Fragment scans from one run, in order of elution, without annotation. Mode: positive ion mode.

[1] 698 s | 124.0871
50-100%: 124.0879. 5-20%: 123.0910; 124.0378. 0-5%: 123.0543.

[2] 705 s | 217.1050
50-100%: 217.1060. 5-20%: 149.1214; 153.9357; 154.9389; 192.0307; 192.9693; 193.9951; 200.0999.

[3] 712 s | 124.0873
50-100%: 124.0880. 0-5%: 107.0629.

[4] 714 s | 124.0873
50-100%: 124.0872. 5-20%: 123.0911; 124.0379. 0-5%: 123.0429.

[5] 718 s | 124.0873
50-100%: 124.0875. 0-5%: 83.0640.

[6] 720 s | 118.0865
50-100%: 118.0875. 5-20%: 94.9449.

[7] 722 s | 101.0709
50-100%: 101.0710. 5-20%: 98.0069.

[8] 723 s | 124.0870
50-100%: 124.0877. 0-5%: 83.0594.

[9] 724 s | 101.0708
50-100%: 101.0712. 5-20%: 88.0041.

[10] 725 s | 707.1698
50-100%: 707.1688. 0-5%: 184.0735; 194.0745; 224.0650; 355.0680; 371.0997; 430.0850; 704.5949; 705.1459; 705.4894.

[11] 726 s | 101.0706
50-100%: 101.0715. 5-20%: 98.0059.

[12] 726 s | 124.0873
50-100%: 124.0868. 0-5%: 83.0598.

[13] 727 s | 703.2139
50-100%: 299.0609; 355.0702; 371.1000; 429.0837. 20-50%: 223.0674; 285.0146; 359.0303; 372.1014; 445.1244; 446.1158.

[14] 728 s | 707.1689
50-100%: 707.1701. 0-5%: 299.0648; 355.0732; 356.0816; 357.0742; 371.1021; 372.1039; 373.0989; 430.0854; 447.1244.

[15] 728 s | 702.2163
50-100%: 223.0676; 299.0619; 355.0724; 359.0300; 371.1038; 372.0994; 429.0828. 20-50%: 225.0422; 285.0109; 445.1255.

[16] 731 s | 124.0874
50-100%: 124.0877. 0-5%: 80.0484.

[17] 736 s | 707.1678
50-100%: 707.1656. 0-5%: 226.9663; 284.8094; 299.0982; 343.2226; 372.0986; 447.1228; 621.4421; 664.0964; 704.5198.

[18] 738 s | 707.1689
50-100%: 707.1658. 5-20%: 108.0759; 262.8728; 284.8013; 361.0273; 389.1755; 446.1069; 481.5655; 538.5079; 577.5569.

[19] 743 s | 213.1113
50-100%: 213.1114. 5-20%: 111.0534; 130.0892; 131.0910; 151.0746; 156.0829; 168.0408; 173.0947; 174.0693.

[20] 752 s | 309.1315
50-100%: 309.1316. 5-20%: 82.9447; 90.9760; 115.0582; 179.0593; 180.8715; 229.0571; 245.0316; 249.2108; 269.1428.

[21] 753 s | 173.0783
50-100%: 173.0778. 5-20%: 90.9739; 92.0567; 130.0638; 151.8378; 151.9444. 0-5%: 86.0320.

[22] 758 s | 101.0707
50-100%: 101.0698. 5-20%: 101.5071. 0-5%: 100.5075; 101.0316.

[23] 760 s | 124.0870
50-100%: 124.0865. 0-5%: 83.0605.

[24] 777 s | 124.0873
50-100%: 124.0876. 0-5%: 98.9400.

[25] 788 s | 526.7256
50-100%: 190.9032. 20-50%: 524.5614. 5-20%: 123.0550; 158.9607; 168.0520; 184.9011; 208.9121; 226.9474; 233.0385; 523.6046.

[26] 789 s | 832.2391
50-100%: 239.0933; 299.0635; 832.2443. 20-50%: 149.0449; 222.0894; 281.0530; 355.0691; 356.0721; 360.0385. 5-20%: 415.0506.

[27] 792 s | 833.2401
50-100%: 167.0566; 225.0436; 239.0969; 299.0613; 355.0710; 359.0303; 833.2488. 20-50%: 149.0454; 356.0662; 429.0829.

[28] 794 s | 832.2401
50-100%: 299.0618; 355.0692; 832.2308. 20-50%: 149.0480; 167.0540; 239.0972; 359.0285; 662.4473. 5-20%: 225.0434; 300.0689.

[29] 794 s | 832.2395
50-100%: 239.0944; 299.0642; 355.0697; 832.2357. 20-50%: 167.0552; 225.0467; 285.0092; 300.0664; 356.0681; 357.0684.

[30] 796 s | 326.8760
50-100%: 90.9771; 261.8914. 20-50%: 158.9661; 263.8965; 279.9028; 284.8118. 5-20%: 243.8835; 253.9048; 280.9028; 298.0548.

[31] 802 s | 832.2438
50-100%: 832.2412. 20-50%: 167.0583; 225.0440; 285.0136; 299.0614; 300.0590; 355.0728; 356.0750; 357.0729; 359.0241.

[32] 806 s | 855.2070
50-100%: 855.2050. 5-20%: 300.0591; 355.0786; 356.0741; 357.0578; 840.4365; 853.1746. 0-5%: 370.9738; 447.1292; 817.3552.

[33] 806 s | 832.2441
50-100%: 299.0629; 355.0673; 356.0661; 359.0286; 832.2379. 20-50%: 225.0397; 239.0962; 281.0576; 345.9738; 357.0640.

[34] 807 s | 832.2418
50-100%: 225.0447; 355.0709; 832.2401. 20-50%: 207.0309; 239.0962; 281.0513; 285.0059; 299.0618; 356.0756; 359.0317.

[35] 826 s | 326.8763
50-100%: 90.9763; 158.9658. 20-50%: 279.9081. 5-20%: 124.9881; 190.8999; 208.9143; 261.8974; 281.9005; 284.8102; 284.9075.

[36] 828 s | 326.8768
50-100%: 90.9769; 158.9640. 20-50%: 261.8963. 5-20%: 162.9984; 215.8874; 243.8872; 244.8863; 267.0609; 280.9028; 282.9168.

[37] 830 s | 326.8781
50-100%: 90.9765; 158.9665. 5-20%: 135.9697; 159.9663; 210.8931; 258.0027; 261.8919; 263.9115; 279.8960; 325.3160.

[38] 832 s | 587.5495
50-100%: 587.5548. 5-20%: 226.9439. 0-5%: 82.9488; 172.9785; 175.1353; 284.8172; 348.9927; 351.1236; 431.1140; 519.3676.

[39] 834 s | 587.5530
50-100%: 587.5493. 0-5%: 163.0018; 184.8962; 229.9999; 326.0537; 362.9164; 426.7985; 516.0104; 518.9150; 585.4183.

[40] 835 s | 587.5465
50-100%: 587.5488. 5-20%: 126.1042; 184.8923; 226.9557; 248.8666; 585.5437. 0-5%: 147.9094; 352.8996; 422.8034; 424.8007.

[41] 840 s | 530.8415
50-100%: 226.9502. 20-50%: 90.9750; 158.9656. 5-20%: 190.8153; 190.8996; 200.9528; 239.1271; 247.9720; 397.9188; 423.3776.

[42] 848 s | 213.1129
50-100%: 213.1149. 5-20%: 130.0839; 153.9355; 173.0964.

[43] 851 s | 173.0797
50-100%: 173.0798. 5-20%: 128.0643; 130.0601.

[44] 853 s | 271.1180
50-100%: 271.1160. 20-50%: 135.0042. 5-20%: 134.0196. 0-5%: 149.0920; 184.8911; 201.9673; 205.0398; 248.0465; 269.1656; 269.2140.

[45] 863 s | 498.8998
50-100%: 226.9551. 20-50%: 90.9772. 5-20%: 158.9720; 162.0524; 230.9863; 291.9995; 294.1047; 298.9697; 362.9308; 495.5589.

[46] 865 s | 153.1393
50-100%: 153.1399. 5-20%: 125.0834.

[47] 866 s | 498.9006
50-100%: 226.9528. 20-50%: 90.9769; 158.9490; 158.9699. 5-20%: 229.8978; 327.8731; 388.8424; 481.3814; 490.8145; 495.5743.

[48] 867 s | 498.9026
50-100%: 226.9518. 20-50%: 158.9709. 5-20%: 92.9823; 184.8864; 200.9493; 226.1776; 286.8183; 288.1410; 328.9616; 362.9240.

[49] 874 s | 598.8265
50-100%: 226.9518. 20-50%: 90.9755; 158.9628; 362.9278; 430.9186. 5-20%: 107.9727; 264.9028; 283.3043; 328.3204; 481.8703.

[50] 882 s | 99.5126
50-100%: 97.0098. 20-50%: 88.0049. 5-20%: 78.9994; 87.0046; 98.0078.

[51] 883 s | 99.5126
50-100%: 97.0103. 20-50%: 87.0039; 88.0051. 5-20%: 78.9990; 89.0021; 96.0105; 98.0085.

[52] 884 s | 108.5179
50-100%: 87.0042; 96.0097. 20-50%: 86.0070; 95.0130; 98.0149. 5-20%: 77.9982; 88.8725; 91.9373; 104.0363; 105.0159.

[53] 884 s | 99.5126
50-100%: 87.0044; 96.0089. 20-50%: 97.0101. 5-20%: 78.0004; 88.0044; 98.0090. 0-5%: 74.9381.

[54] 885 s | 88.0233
50-100%: 86.0072. 20-50%: 78.0014. 5-20%: 76.9955; 78.9315; 86.0295.

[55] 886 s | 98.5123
50-100%: 87.0039; 96.0094. 5-20%: 77.9986; 86.0072; 90.9474; 97.0110. 0-5%: 95.0117.

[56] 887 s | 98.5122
50-100%: 87.0045; 96.0099. 5-20%: 86.0069; 95.0122; 97.0099. 0-5%: 90.9472.

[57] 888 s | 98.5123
50-100%: 87.0045; 96.0097. 5-20%: 77.9985; 86.0059; 90.9469; 95.0107.

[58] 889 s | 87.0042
50-100%: 87.0052. 20-50%: 77.0024; 85.0112. 5-20%: 74.9361.

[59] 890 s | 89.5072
50-100%: 87.0043. 5-20%: 77.9991; 86.0062.

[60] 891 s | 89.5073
50-100%: 87.0042. 5-20%: 77.9994; 86.0068.

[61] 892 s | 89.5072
50-100%: 87.0042. 5-20%: 77.9991; 86.0070.

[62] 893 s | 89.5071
50-100%: 87.0041. 5-20%: 77.9991; 86.0062.

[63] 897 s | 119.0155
50-100%: 85.9459; 87.0032; 94.9443; 97.0172; 108.0125; 109.0173; 110.9846; 119.0184. 20-50%: 113.9619; 115.9576.

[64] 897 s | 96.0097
50-100%: 86.0062; 87.0047. 20-50%: 96.0100. 5-20%: 81.9397; 82.0148; 85.0094; 88.9526; 90.9492; 94.0100.

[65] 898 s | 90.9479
50-100%: 87.0048. 20-50%: 90.9482. 5-20%: 78.0006; 82.9966; 88.0249.

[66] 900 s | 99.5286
50-100%: 87.0042. 20-50%: 96.0097; 97.0101. 5-20%: 77.9998; 88.0059; 90.9478. 0-5%: 86.0074; 98.0070.

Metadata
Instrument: maXis
Study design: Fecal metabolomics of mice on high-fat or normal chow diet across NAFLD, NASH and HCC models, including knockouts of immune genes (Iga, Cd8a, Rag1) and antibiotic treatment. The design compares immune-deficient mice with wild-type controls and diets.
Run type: blank
Method: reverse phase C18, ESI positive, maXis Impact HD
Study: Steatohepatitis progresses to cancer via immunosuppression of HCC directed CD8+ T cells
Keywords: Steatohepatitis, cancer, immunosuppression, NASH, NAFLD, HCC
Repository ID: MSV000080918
